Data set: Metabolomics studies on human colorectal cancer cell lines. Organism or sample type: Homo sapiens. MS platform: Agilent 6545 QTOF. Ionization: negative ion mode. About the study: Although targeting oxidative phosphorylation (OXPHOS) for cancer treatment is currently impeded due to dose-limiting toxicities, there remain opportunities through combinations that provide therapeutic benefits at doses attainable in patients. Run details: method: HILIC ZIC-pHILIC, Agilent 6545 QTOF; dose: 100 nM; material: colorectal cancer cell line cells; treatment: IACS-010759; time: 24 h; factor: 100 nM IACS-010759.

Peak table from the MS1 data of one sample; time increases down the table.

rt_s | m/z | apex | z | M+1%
1001 | 199.072 | 2.6e3 | - | -
1001 | 310.077 | 2.5e3 | - | -
1001 | 544.991 | 2.1e3 | - | -
1002 | 233.020 | 6.2e3 | - | -
1002 | 418.098 | 3.8e3 | - | -
1002 | 382.100 | 3.8e3 | - | -
1002 | 204.054 | 3.5e3 | - | -
1002 | 217.047 | 3.2e3 | - | -
1002 | 197.056 | 3.2e3 | - | -
1002 | 181.061 | 2.7e3 | - | -
1002 | 481.108 | 2.4e3 | - | -
1003 | 204.052 | 2.9e3 | - | -
1003 | 299.021 | 2.6e3 | - | -
1003 | 167.045 | 2.3e3 | - | -
1003 | 175.060 | 4.4e3 | - | -
1003 | 394.004 | 2.5e3 | - | -
1004 | 130.062 | 4.0e3 | - | -
1004 | 223.170 | 2.9e3 | - | -
1004 | 238.127 | 2.8e3 | - | -
1004 | 130.077 | 2.4e3 | - | -
1005 | 175.024 | 7.7e3 | - | -
1005 | 111.001 | 3.2e3 | - | -
1005 | 110.985 | 2.6e3 | - | -
1005 | 115.004 | 4.7e3 | - | -
1005 | 533.104 | 3.1e3 | - | -
1005 | 417.210 | 2.8e3 | - | -
1005 | 862.168 | 2.3e3 | - | -
1006 | 380.976 | 3.1e3 | - | -
1007 | 71.024 | 8.6e3 | - | -
1007 | 174.957 | 6.8e3 | - | -
1007 | 128.021 | 5.1e3 | - | -
1007 | 511.122 | 4.2e3 | - | -
1007 | 359.140 | 2.8e3 | - | -
1007 | 115.017 | 2.6e3 | - | -
1007 | 333.053 | 2.4e3 | - | -
1007 | 489.144 | 2.3e3 | - | -
1007 | 223.045 | 2.1e3 | - | -
1007 | 101.025 | 1.0e4 | - | -
1007 | 113.037 | 8.0e3 | - | -
1007 | 101.036 | 4.4e3 | - | -
1007 | 281.002 | 3.4e3 | - | -
1007 | 122.999 | 2.7e3 | - | -
1007 | 298.989 | 2.2e3 | - | -
1008 | 85.041 | 3.9e3 | - | -
1008 | 239.021 | 2.8e3 | - | -
1008 | 310.125 | 2.5e3 | - | -
1009 | 175.042 | 3.6e3 | - | -
1009 | 139.014 | 2.4e3 | - | -
1009 | 359.118 | 5.6e3 | - | -
1009 | 60.019 | 2.9e3 | - | -
1010 | 85.030 | 6.7e3 | - | -
1011 | 60.994 | 4.1e3 | - | -
1011 | 118.951 | 2.6e3 | - | -
1011 | 61.003 | 2.2e3 | - | -
1011 | 244.078 | 6.3e3 | - | -
1011 | 242.961 | 3.3e3 | - | -
1011 | 180.952 | 3.3e3 | - | -
1012 | 147.029 | 5.6e3 | - | -
1012 | 255.232 | 2.9e3 | - | -
1012 | 244.033 | 2.7e3 | - | -
1013 | 95.962 | 9.8e3 | - | -
1013 | 152.013 | 2.3e3 | - | -
1013 | 352.097 | 3.6e3 | - | -
1013 | 189.035 | 3.3e3 | - | -
1014 | 155.962 | 2.6e3 | - | -
1014 | 178.044 | 2.4e3 | - | -
1015 | 122.985 | 7.7e3 | - | -
1015 | 273.991 | 2.1e3 | - | -
1016 | 182.074 | 6.3e3 | - | -
1016 | 123.993 | 3.7e3 | - | -
1016 | 122.999 | 3.4e3 | - | -
1016 | 560.898 | 6.6e3 | - | -
1016 | 87.009 | 2.3e3 | - | -
1018 | 326.030 | 3.4e3 | - | -
1018 | 351.092 | 3.1e3 | - | -
1019 | 231.005 | 2.8e3 | - | -
1020 | 191.072 | 4.2e3 | - | -
1020 | 1067.045 | 2.9e3 | - | -
1020 | 100.041 | 2.9e3 | - | -
1020 | 191.056 | 7.9e3 | - | -
1020 | 129.019 | 3.4e3 | - | -
1020 | 519.142 | 2.4e3 | - | -
1020 | 366.130 | 2.4e3 | - | -
1020 | 193.052 | 2.1e3 | - | -
1020 | 520.127 | 2.1e3 | - | -
1020 | 430.971 | 2.1e3 | - | -
1021 | 148.065 | 6.1e3 | - | -
1021 | 208.021 | 2.6e3 | - | -
1021 | 416.111 | 2.1e3 | - | -
1022 | 398.053 | 2.1e3 | - | -
1022 | 257.926 | 2.1e3 | - | -
1022 | 320.025 | 4.0e3 | - | -
1023 | 367.126 | 8.0e3 | - | -
1023 | 315.100 | 7.2e3 | - | -
1023 | 292.114 | 3.7e3 | - | -
1023 | 231.021 | 2.5e3 | - | -
1024 | 359.044 | 7.8e3 | - | -
1024 | 528.081 | 2.6e3 | 1 | 40
1024 | 168.043 | 6.6e3 | - | -
1024 | 337.062 | 6.4e3 | 1 | 17
